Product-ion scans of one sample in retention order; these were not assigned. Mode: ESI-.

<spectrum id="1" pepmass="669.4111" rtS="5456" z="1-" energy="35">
<x>215.2191 268.8299 347.2670 391.3306 394.9358 413.3539 435.3980 437.4604 453.4642 455.2233 504.4412 569.3997 571.5237 585.1551 593.4776 623.2339 623.9155 641.6761 650.7432 651.4543 652.3024 653.9234</x>
<y>58 5 3 4 2 4 3 7 21 2 2 2 4 5 4 5 3 6 3 100 3 2</y>
</spectrum>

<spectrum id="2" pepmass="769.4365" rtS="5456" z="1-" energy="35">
<x>309.2424 435.9265 457.5529 555.9019 603.2146 656.0457 672.5413 690.4341 695.7130 699.4363 711.4908 716.2963 724.4897 725.2156 726.2519 734.1050 742.6229 752.1287 753.9896</x>
<y>33 25 33 13 24 15 43 100 18 14 29 30 24 18 14 53 39 24 30</y>
</spectrum>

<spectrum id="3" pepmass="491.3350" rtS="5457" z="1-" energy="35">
<x>164.9052 169.1100 215.0588 220.9461 284.9924 399.4794 406.8657 425.0625 431.5200 434.4440 445.4038 447.3243 454.1266 455.1202 456.4720 473.3009 474.1685 474.7745 476.8656</x>
<y>2 3 1 1 1 4 1 2 1 2 100 6 2 10 6 20 2 1 3</y>
</spectrum>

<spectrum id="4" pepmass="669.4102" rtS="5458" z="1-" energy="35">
<x>215.1955 253.0967 311.0653 413.3444 435.2839 453.2876 563.1495 593.4432 607.8702 624.9460 633.2773 651.5126</x>
<y>67 1 3 1 4 33 3 7 4 3 1 100</y>
</spectrum>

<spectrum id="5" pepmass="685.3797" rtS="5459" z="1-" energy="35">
<x>259.2542 275.1605 277.2510 407.3378 416.5076 423.3817 433.8821 447.4850 470.9738 513.1533 526.7399 539.7653 589.3469 600.6419 607.2032 621.1456 625.6351 638.9728 649.3768 653.3292 667.3267 676.2341</x>
<y>8 4 100 4 4 3 4 8 4 34 8 6 3 8 6 21 14 32 9 20 11 3</y>
</spectrum>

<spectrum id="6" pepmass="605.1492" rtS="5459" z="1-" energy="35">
<x>241.2356 253.1159 269.1337 293.2785 311.0571 341.1365 348.7165 357.1592 397.3289 409.3923 443.1796 455.2337 473.2019 492.3718 513.4078 545.3010 558.3836 561.2761 563.2831 569.9441 587.0760 587.8543</x>
<y>2 2 100 2 7 2 3 2 2 2 5 4 40 4 2 64 7 6 62 3 4 6</y>
</spectrum>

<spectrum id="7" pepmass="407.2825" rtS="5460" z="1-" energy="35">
<x>329.3395 361.1285 389.3366</x>
<y>2 1 100</y>
</spectrum>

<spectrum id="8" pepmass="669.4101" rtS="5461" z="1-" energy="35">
<x>213.1174 215.1819 255.3137 341.6531 395.1746 398.4232 435.2516 443.2275 453.3707 565.3414 575.2288 576.9968 593.5466 608.8420 610.8914 615.4308 623.2947 625.1689 625.8019 641.0909 651.4246 652.0990</x>
<y>2 100 86 2 3 2 4 2 25 3 3 2 7 2 6 3 4 3 2 2 88 2</y>
</spectrum>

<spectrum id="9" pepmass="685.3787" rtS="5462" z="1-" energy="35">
<x>277.2676 279.3433 380.9858 388.2767 390.9576 430.1902 447.0480 448.2252 459.4355 513.1803 613.3715 621.1436 638.6729 639.3814 644.2817 645.3788 649.4481 666.6130 667.6176 668.4959 669.5616 683.0511</x>
<y>100 51 5 5 14 5 8 8 6 74 5 18 25 19 5 8 8 27 21 26 7 5</y>
</spectrum>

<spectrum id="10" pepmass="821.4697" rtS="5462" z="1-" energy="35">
<x>293.2574 309.2549 424.9381 437.4614 483.0943 491.0530 513.4780 533.5746 605.6495 607.2526 658.4669 731.7023 732.4212 745.3800 758.6501 759.6793 775.3235 777.3152 802.4016 803.3968 804.1630 805.3240</x>
<y>7 19 7 11 17 6 10 32 6 7 14 5 7 4 10 18 29 25 16 100 12 10</y>
</spectrum>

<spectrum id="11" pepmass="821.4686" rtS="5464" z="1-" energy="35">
<x>293.2913 302.2886 481.4178 575.6238 595.3401 596.3216 638.3503 649.4947 652.8854 654.6467 687.8710 711.0874 715.5670 759.9742 765.4795 774.0786 775.1454 775.8557 777.5246 785.4283 802.7426 803.5967</x>
<y>11 6 16 24 20 21 18 15 6 8 16 15 9 13 9 21 100 21 6 6 38 31</y>
</spectrum>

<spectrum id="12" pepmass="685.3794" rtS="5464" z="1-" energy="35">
<x>241.0025 241.8822 254.1921 278.2761 291.1642 362.3207 367.4471 423.1494 447.7408 514.1384 533.1343 568.6718 602.3884 622.0201 622.9842 625.2498 626.5635 640.3182 642.6428 668.4879 669.3730 671.2073</x>
<y>16 36 12 79 13 9 13 6 11 100 7 19 9 44 5 12 31 46 13 33 10 6</y>
</spectrum>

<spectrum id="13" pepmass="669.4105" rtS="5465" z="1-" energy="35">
<x>215.1383 216.1819 255.2595 256.2623 284.3128 391.3032 395.2302 453.6807 454.4781 574.3360 586.4697 592.4263 594.6079 602.1750 605.3250 607.6449 608.3575 623.6964 634.2034 639.5658 651.4707 652.5689</x>
<y>41 29 28 12 4 2 7 12 5 2 6 8 2 3 2 2 3 3 3 2 27 100</y>
</spectrum>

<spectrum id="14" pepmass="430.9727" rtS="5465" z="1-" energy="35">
<x>145.0311 168.9830 169.9536 219.0012 231.0444 232.0143 269.0688 281.0382 282.0526 305.2482 331.2244 332.1617 339.3307 347.9283 364.0875 385.1819 386.1567 387.4774 389.4640 413.2673 414.4206</x>
<y>8 100 7 3 12 2 11 91 13 1 3 2 2 1 2 4 2 10 1 7 2</y>
</spectrum>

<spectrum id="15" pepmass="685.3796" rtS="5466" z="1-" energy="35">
<x>249.0817 277.2812 278.1859 279.2622 401.2346 414.1789 447.3135 513.3127 514.2025 523.3235 552.7206 553.4593 556.1696 620.7534 622.1806 628.4406 639.7047 640.5545 642.5081 664.6198 668.3068 669.3465</x>
<y>5 60 100 90 7 9 7 11 29 8 9 6 6 7 27 9 19 12 5 6 12 10</y>
</spectrum>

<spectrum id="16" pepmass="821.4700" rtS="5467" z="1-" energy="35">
<x>249.2588 255.3226 281.1481 450.9111 466.8297 473.5623 515.3309 527.3055 581.2425 584.8378 719.3885 735.9674 770.6611 774.2634 775.2462 777.2905 785.1977 786.2135 787.5325 801.4139 803.3915 804.2797</x>
<y>13 13 21 27 31 16 41 18 18 24 13 27 13 41 63 24 20 13 20 22 100 23</y>
</spectrum>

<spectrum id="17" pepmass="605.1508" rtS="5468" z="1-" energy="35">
<x>269.0892 293.3429 311.0793 332.1906 365.2566 371.2857 383.0179 421.4246 443.2972 449.3371 455.2267 466.1198 468.3940 473.3555 493.0423 543.4774 545.3765 558.3887 561.2316 563.3122 586.3549 587.1956</x>
<y>100 2 5 1 1 3 1 2 3 3 4 3 2 33 2 3 51 9 3 74 4 4</y>
</spectrum>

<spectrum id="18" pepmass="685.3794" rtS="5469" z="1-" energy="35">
<x>235.1990 276.3474 277.3184 278.2347 279.2802 343.2808 379.1202 415.0375 433.8082 513.1193 514.0989 537.2509 602.2731 622.2112 627.1330 638.8995 639.9867 641.1083 649.6323 650.6321 667.7122 668.3532</x>
<y>9 9 81 90 67 7 13 8 12 9 100 7 32 41 8 19 64 8 21 8 8 41</y>
</spectrum>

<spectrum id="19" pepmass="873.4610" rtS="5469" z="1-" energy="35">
<x>275.1201 290.2096 301.3026 305.2018 323.8371 421.3855 541.9719 579.6651 597.4955 601.4802 615.3649 617.4086 683.5992 689.6172 703.4305 757.7261 812.4135 818.8812 827.5364 845.8847 853.4714 855.5111</x>
<y>100 9 13 11 16 11 13 9 38 9 25 19 20 11 52 13 9 25 9 9 14 35</y>
</spectrum>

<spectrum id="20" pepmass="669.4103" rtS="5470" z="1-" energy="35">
<x>215.0911 216.2688 254.8916 396.4118 401.9056 407.7486 436.3367 453.4148 473.0453 574.3277 586.3260 588.6509 593.2578 595.4944 598.5520 601.9753 606.6210 624.0549 626.8969 638.2919 651.4490 652.5707</x>
<y>75 36 10 3 3 3 5 5 3 7 3 3 6 7 8 5 6 4 7 3 21 100</y>
</spectrum>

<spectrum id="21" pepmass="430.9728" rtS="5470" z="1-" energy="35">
<x>145.0508 168.9500 170.0254 232.0208 257.1781 269.2147 281.0011 282.1239 315.0387 321.3245 338.2893 339.3101 341.0443 343.2693 369.3076 385.2350 386.0995 387.3293 388.0629 400.2675 413.1808 414.0250</x>
<y>20 100 21 17 11 19 90 62 7 15 6 14 7 7 11 21 7 23 25 6 48 19</y>
</spectrum>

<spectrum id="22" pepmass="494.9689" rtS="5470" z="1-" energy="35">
<x>257.0945 297.1677 343.1358 409.0276 415.3845 431.0366 432.0538 449.4431 450.4101 451.5436 463.1783 477.4528</x>
<y>3 1 1 2 4 43 100 2 1 3 2 11</y>
</spectrum>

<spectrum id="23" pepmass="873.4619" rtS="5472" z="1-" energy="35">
<x>257.3155 275.1855 277.1532 300.7145 375.2494 397.1734 400.1351 431.3904 543.3468 559.3920 592.5164 595.3505 597.2318 615.9861 642.8193 700.6851 703.4271 705.3155 812.9843 829.5434 837.2878 855.3040</x>
<y>5 62 17 7 11 8 5 10 13 11 17 5 18 11 10 5 100 18 5 21 19 68</y>
</spectrum>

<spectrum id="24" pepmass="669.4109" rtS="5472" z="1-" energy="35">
<x>215.1782 216.2316 255.2498 256.2826 296.1573 395.1324 408.2071 409.7238 413.4376 414.2295 436.1716 452.3895 453.3543 454.3679 589.1426 593.3193 594.4899 602.4457 626.4991 630.1016 651.1281 652.3831</x>
<y>37 27 39 61 2 3 4 3 8 3 5 3 12 15 4 2 14 7 5 6 10 100</y>
</spectrum>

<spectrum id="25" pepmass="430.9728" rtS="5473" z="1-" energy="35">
<x>138.0058 145.0428 152.9354 168.9626 169.9641 180.1555 223.1910 230.9021 269.2417 270.2595 279.0873 280.9707 282.0541 295.3113 341.2600 343.4045 385.1572 386.0070 387.9488 413.6684 416.2821 417.7161</x>
<y>7 22 5 100 19 8 5 11 17 8 4 100 83 7 13 5 13 9 25 45 15 4</y>
</spectrum>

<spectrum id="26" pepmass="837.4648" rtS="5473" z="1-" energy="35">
<x>304.0499 509.5233 585.5958 607.0666 675.8642 693.5911 705.8403 714.0159 735.6985 752.8742 755.0651 758.8364 761.3274 767.9967 776.6686 779.2355 793.0159 795.3801 797.8062 810.7686 820.2895 821.4734</x>
<y>23 32 45 14 20 45 22 19 24 24 27 62 19 17 44 42 100 48 17 26 44 18</y>
</spectrum>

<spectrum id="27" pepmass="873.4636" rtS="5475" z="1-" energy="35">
<x>275.0499 323.0494 446.4135 493.4849 543.2031 551.4117 575.3727 577.3475 594.3607 597.6116 615.2121 624.4135 703.4171 711.8047 751.0843 764.2209 812.1306 813.4921 828.3177 829.0227 837.4072 855.2992</x>
<y>76 11 21 11 18 10 10 19 10 51 22 10 100 13 17 11 16 9 9 11 13 58</y>
</spectrum>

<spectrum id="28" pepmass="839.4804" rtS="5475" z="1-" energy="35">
<x>542.1417 561.5562 577.3957 590.1444 601.6406 631.2604 717.1253 731.0704 753.3465 754.8673 756.8326 763.2998 767.4363 771.4494 775.1271 792.6201 793.4907 795.2968 803.7003 820.6927 821.7400 823.8073</x>
<y>11 19 27 12 18 19 16 7 32 25 19 8 16 38 22 26 23 39 62 41 20 100</y>
</spectrum>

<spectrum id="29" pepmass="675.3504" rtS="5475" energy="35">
<x>215.1332 293.3510 340.2338 345.0889 396.9323 422.4512 459.1729 460.2139 466.1702 477.4193 501.3443 556.9695 591.7640 603.2705 609.7709 610.9844 628.8953 631.3720 639.4379 643.7130 656.5942 657.5159</x>
<y>100 4 4 5 9 4 4 6 5 27 6 5 14 12 13 12 13 12 8 6 5 15</y>
</spectrum>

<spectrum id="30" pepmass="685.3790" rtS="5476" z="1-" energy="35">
<x>229.1542 278.2257 279.3142 285.9839 327.3226 391.3465 473.2069 485.3122 514.0886 515.1725 557.5560 586.2502 601.8956 603.2825 619.6263 622.3322 623.3799 624.2808 641.0569 642.0375 669.4005 670.4219</x>
<y>26 96 54 16 19 20 14 14 53 66 14 14 28 40 19 57 51 22 42 13 100 38</y>
</spectrum>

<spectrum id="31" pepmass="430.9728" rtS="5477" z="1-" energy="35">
<x>145.0842 168.9937 170.0514 219.1360 231.1232 263.0257 281.0292 282.2156 321.3362 323.7009 331.1511 335.3117 342.2486 380.9295 384.4483 386.3864 396.6884 412.3332 413.2118</x>
<y>1 73 2 3 14 2 100 2 2 2 1 2 2 1 1 2 2 3 2</y>
</spectrum>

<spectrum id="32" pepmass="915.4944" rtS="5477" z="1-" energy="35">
<x>354.4052 463.2913 555.0347 564.1943 697.2053 703.5480 733.2242 767.5919 791.4868 821.4073 829.2097 833.5483 843.7896 856.8396 860.6972 864.4564 869.0723 871.5295 887.9649 891.2079 896.8200 897.7132</x>
<y>11 10 7 12 9 11 7 22 24 14 10 10 19 44 5 11 100 5 39 23 27 63</y>
</spectrum>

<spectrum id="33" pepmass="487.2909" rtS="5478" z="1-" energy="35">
<x>253.1455 279.1006 281.1459 295.2697 315.1951 331.2183 355.3092 363.1411 375.0397 402.3792 413.9113 424.8019 425.4992 430.3635 441.3537 443.3773 451.0374 466.8225 468.8452 469.4519 470.2017 471.3515</x>
<y>3 6 5 3 2 4 3 2 3 3 6 18 100 10 36 19 4 2 10 24 11 20</y>
</spectrum>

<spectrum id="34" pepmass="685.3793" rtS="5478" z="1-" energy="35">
<x>278.3192 279.1522 280.3118 397.2479 407.4545 425.2292 513.3417 514.4078 515.0897 527.2844 534.4839 541.0941 603.1763 608.2285 623.1702 640.5213 641.7576 643.2698 647.8743 651.8104 655.0211 669.3810</x>
<y>92 18 14 19 18 34 35 14 57 14 25 15 15 15 38 58 66 32 45 23 14 100</y>
</spectrum>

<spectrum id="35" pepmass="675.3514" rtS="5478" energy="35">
<x>215.1904 279.3187 323.3756 371.2950 396.8326 413.2382 445.1845 465.4053 477.5209 494.9695 515.2838 528.9828 534.9773 587.5161 596.4568 607.1605 617.3546 629.2674 631.4730 639.5198 656.6247 657.5131</x>
<y>25 100 3 2 3 2 2 4 30 3 8 2 2 3 6 5 3 16 11 6 10 8</y>
</spectrum>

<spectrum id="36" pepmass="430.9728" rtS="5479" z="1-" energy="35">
<x>145.1337 168.9942 218.9258 220.2052 231.0536 250.2170 281.0078 282.1941 413.2653 414.3650</x>
<y>3 77 1 1 11 1 100 3 4 1</y>
</spectrum>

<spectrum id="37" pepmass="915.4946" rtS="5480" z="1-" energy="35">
<x>286.8350 363.2358 441.1765 505.5947 510.0045 569.3529 570.3140 575.8478 601.4935 607.3064 609.5533 651.4423 657.3895 663.3221 664.9490 675.8702 693.5417 701.7597 767.5696 841.8084 869.3696 897.1617</x>
<y>25 31 24 24 100 30 56 43 21 70 52 50 38 46 44 66 22 88 17 34 89 14</y>
</spectrum>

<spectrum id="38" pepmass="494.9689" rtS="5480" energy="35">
<x>255.2943 431.0140</x>
<y>6 100</y>
</spectrum>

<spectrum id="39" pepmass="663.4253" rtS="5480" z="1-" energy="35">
<x>198.7999 355.1598 397.1486 431.1266 483.7131 523.4664 535.7543 541.3636 559.2784 570.9257 591.4323 595.4293 599.2169 601.8271 603.2947 605.0542 616.4666 617.3397 621.1235 626.8667 644.4382 645.4227</x>
<y>10 8 11 9 16 12 13 50 100 18 8 12 13 14 10 13 10 87 8 19 16 29</y>
</spectrum>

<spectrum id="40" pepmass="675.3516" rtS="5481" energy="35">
<x>215.0966 243.1812 259.2528 261.1065 279.2151 350.2433 397.3030 413.2275 431.0404 477.4089 479.3912 514.6532 515.3266 563.4341 574.8939 599.3152 614.9568 615.5879 629.2053 631.4363 639.6248 657.4767</x>
<y>49 3 4 3 100 2 7 9 3 34 4 5 14 3 2 2 7 7 11 12 3 17</y>
</spectrum>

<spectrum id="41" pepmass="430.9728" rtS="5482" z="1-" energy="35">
<x>134.8537 144.8099 168.9296 206.9645 213.2701 218.8789 231.0585 257.3014 269.1166 281.0566 282.0669 327.2435 331.0838 341.3713 342.2941 361.8371 376.4530 381.0523 384.3958 386.8294 411.9415 413.3586</x>
<y>1 3 79 1 1 2 15 1 2 100 4 1 2 1 1 2 2 1 2 2 1 6</y>
</spectrum>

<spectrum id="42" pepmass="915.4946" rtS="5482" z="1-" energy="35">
<x>309.2812 371.4263 431.4312 469.3193 500.4651 507.7098 561.3313 569.3561 629.6832 645.4738 707.8433 756.5551 769.6048 773.7689 789.5139 854.6910 855.5305 869.4173 870.7819 871.5229 876.8497 897.6503</x>
<y>13 7 8 5 5 10 8 14 9 13 5 11 11 7 17 9 6 100 10 9 16 6</y>
</spectrum>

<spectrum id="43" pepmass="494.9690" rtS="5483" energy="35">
<x>255.2726 256.3064 431.0376</x>
<y>10 2 100</y>
</spectrum>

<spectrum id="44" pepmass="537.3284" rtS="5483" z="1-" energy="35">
<x>197.1302 246.9484 253.0555 255.1806 281.0480 327.1017 373.1629 392.9222 399.4139 421.0494 441.4547 451.3752 461.1332 469.0495 491.2189 491.8707 493.2744 501.2321 509.8461 518.4262 519.6719 521.4009</x>
<y>2 1 1 33 4 4 4 8 2 3 3 2 2 7 100 4 12 4 3 4 21 8</y>
</spectrum>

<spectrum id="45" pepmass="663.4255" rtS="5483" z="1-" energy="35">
<x>217.2294 277.2781 375.4409 387.2604 483.4540 520.4677 539.2238 541.1401 558.8690 559.4745 591.3165 599.3370 605.7292 617.4656 619.2848 620.1621 625.2933 627.4898 633.5585 645.2328 646.1053 647.4575</x>
<y>5 10 8 17 10 6 8 15 28 100 10 36 5 50 18 14 5 19 6 12 6 4</y>
</spectrum>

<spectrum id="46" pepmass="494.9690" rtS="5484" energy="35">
<x>255.2421 256.3106 431.0573</x>
<y>8 1 100</y>
</spectrum>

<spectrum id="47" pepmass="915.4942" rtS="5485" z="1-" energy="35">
<x>474.1743 563.3066 578.3954 605.0555 662.6116 716.7280 772.1132 789.4067 832.6349 845.9923 848.6833 870.0781 870.6988 872.1620 874.9578 877.0012 897.2718 898.7197 901.9432</x>
<y>46 27 8 75 23 13 12 42 39 11 14 18 55 100 18 18 43 18 30</y>
</spectrum>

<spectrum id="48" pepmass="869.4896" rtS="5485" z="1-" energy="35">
<x>277.3298 304.9903 319.2725 361.3863 379.1658 397.2940 411.4962 415.3266 443.6546 494.9838 591.2192 597.6824 609.2401 657.1853 673.2748 674.8885 675.5419 700.9332 737.2298 788.5327 824.8395 833.5235</x>
<y>29 11 4 6 70 71 4 15 5 5 100 4 60 43 4 9 23 4 6 4 4 4</y>
</spectrum>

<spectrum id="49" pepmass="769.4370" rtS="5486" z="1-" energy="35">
<x>443.0285 491.9441 501.2769 503.9237 541.3856 555.6118 562.7554 601.5515 608.6691 621.5225 624.2246 669.2272 685.5132 689.3826 709.9332 715.0119 723.4464 727.8026 729.3005 733.5300 750.9754 752.0172</x>
<y>7 15 15 6 8 14 9 8 12 19 7 20 51 24 8 8 100 11 15 28 35 53</y>
</spectrum>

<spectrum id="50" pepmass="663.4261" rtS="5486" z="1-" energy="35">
<x>277.0917 331.0995 373.9351 391.4244 403.0482 414.1926 483.3452 501.2295 541.3965 559.2980 563.6068 578.0703 590.0989 599.3408 617.1157 618.0384 619.5037 624.8583 626.4491 627.4170 645.2214 647.4028</x>
<y>15 3 6 5 6 5 19 20 51 42 9 3 11 26 100 7 5 4 3 9 9 3</y>
</spectrum>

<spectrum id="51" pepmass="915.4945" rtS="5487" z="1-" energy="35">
<x>425.0709 459.7870 469.5104 512.8547 592.5546 605.4105 676.4969 685.7076 714.2894 818.6553 828.5285 831.6499 859.1676 869.2438 870.3098 873.2540 898.7693 901.2987</x>
<y>9 64 15 15 12 34 14 29 12 15 21 56 19 27 100 22 21 34</y>
</spectrum>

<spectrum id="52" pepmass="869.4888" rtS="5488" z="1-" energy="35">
<x>277.2514 287.1549 305.2191 361.2177 379.1302 397.2609 415.1387 429.1263 445.5043 565.5831 591.2659 609.1802 626.2878 657.2684 675.2305 726.9776 735.4751 823.3854 825.4547 827.3143 837.7757 851.0085</x>
<y>29 4 6 3 61 82 10 6 3 5 100 42 4 56 23 5 4 5 6 8 5 11</y>
</spectrum>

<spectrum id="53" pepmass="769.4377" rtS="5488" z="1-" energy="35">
<x>244.0854 279.1707 293.2746 323.3015 418.3825 441.4881 471.5274 501.5336 555.3851 598.7164 704.7042 723.5237 733.3793 751.8922</x>
<y>10 16 27 9 7 13 39 10 8 28 6 18 15 100</y>
</spectrum>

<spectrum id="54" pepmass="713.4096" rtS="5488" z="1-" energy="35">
<x>253.2777 277.3354 278.2593 288.9514 433.3411 459.4700 460.1309 497.3473 513.2399 515.5525 545.3801 561.5143 629.4754 636.2515 655.3856 663.5840 666.4051 667.2518 667.8726 675.8698 695.3256 696.0822</x>
<y>8 93 8 8 14 30 18 7 92 12 9 13 10 13 10 17 14 100 18 10 46 11</y>
</spectrum>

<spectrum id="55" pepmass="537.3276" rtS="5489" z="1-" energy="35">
<x>180.1658 182.8674 234.9987 243.1737 253.2051 419.4427 423.3774 449.3657 452.8255 462.7294 465.2090 475.1971 487.2921 491.1306 491.9427 492.9180 501.4387 519.0019 519.7076 520.3345</x>
<y>1 2 2 2 7 1 2 1 1 1 2 1 1 100 3 4 3 8 5 3</y>
</spectrum>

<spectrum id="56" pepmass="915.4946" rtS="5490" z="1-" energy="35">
<x>337.9936 593.6883 603.1183 656.9737 663.3894 704.8400 757.3906 770.6035 780.9847 783.0030 788.5567 829.8206 835.4146 845.0070 870.0078 870.6166 872.4318 880.3577 897.6507 898.7455 899.5700</x>
<y>27 10 41 100 62 18 47 14 35 50 54 26 14 16 66 21 83 71 40 50 67</y>
</spectrum>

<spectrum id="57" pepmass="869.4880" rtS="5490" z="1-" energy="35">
<x>305.1180 323.1382 355.1988 379.2518 397.2764 415.1997 525.2335 547.2617 565.1015 591.2899 609.3217 625.2106 638.8558 657.2119 675.2933 738.7866 793.1281 823.5077 835.3907 846.8143 850.6505 851.5709</x>
<y>3 3 2 49 85 3 3 3 2 100 42 4 5 44 31 3 4 9 4 3 4 12</y>
</spectrum>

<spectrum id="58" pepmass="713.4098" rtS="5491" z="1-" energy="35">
<x>265.2859 277.3019 355.3759 411.6620 416.2831 459.4007 460.4836 513.0582 517.4194 537.4130 555.4030 577.2795 585.5483 628.9152 649.6151 666.2147 666.8748 667.4984 669.3955 677.2695 694.8256 695.7098</x>
<y>11 98 13 9 17 24 9 100 20 8 11 26 13 9 17 16 46 88 29 32 51 29</y>
</spectrum>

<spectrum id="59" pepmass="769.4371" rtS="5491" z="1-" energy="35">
<x>283.0102 445.3956 459.2736 485.3007 513.8837 515.6784 528.0594 548.5025 604.5743 613.3056 667.0829 685.4903 704.9955 715.7264 723.1158 723.9650 750.8394 751.4651 752.6211 754.5248 763.5927</x>
<y>10 9 37 47 34 15 6 21 17 7 24 36 20 14 31 9 9 100 11 13 3</y>
</spectrum>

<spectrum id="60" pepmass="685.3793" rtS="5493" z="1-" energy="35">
<x>235.1261 253.1038 257.2617 277.3264 279.2189 325.6995 372.0814 423.7009 431.4187 506.9727 513.1127 513.8333 553.3956 577.4743 593.3907 621.1542 639.0390 641.4367 649.0859 666.7775 667.6404 670.1271</x>
<y>2 12 1 100 13 2 4 3 2 1 59 1 1 3 1 46 22 3 5 2 6 4</y>
</spectrum>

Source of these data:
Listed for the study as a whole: Petroselinum crispum, blank sample
MS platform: LTQ-FT (Thermo Fisher Scientific)
This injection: treatment: cultivation shelf grown, 15N labeled; cultivar: Paramount; organism: Petroselinum crispum; tissue: shoot
Study: LC-MS analysis of parsley
Repository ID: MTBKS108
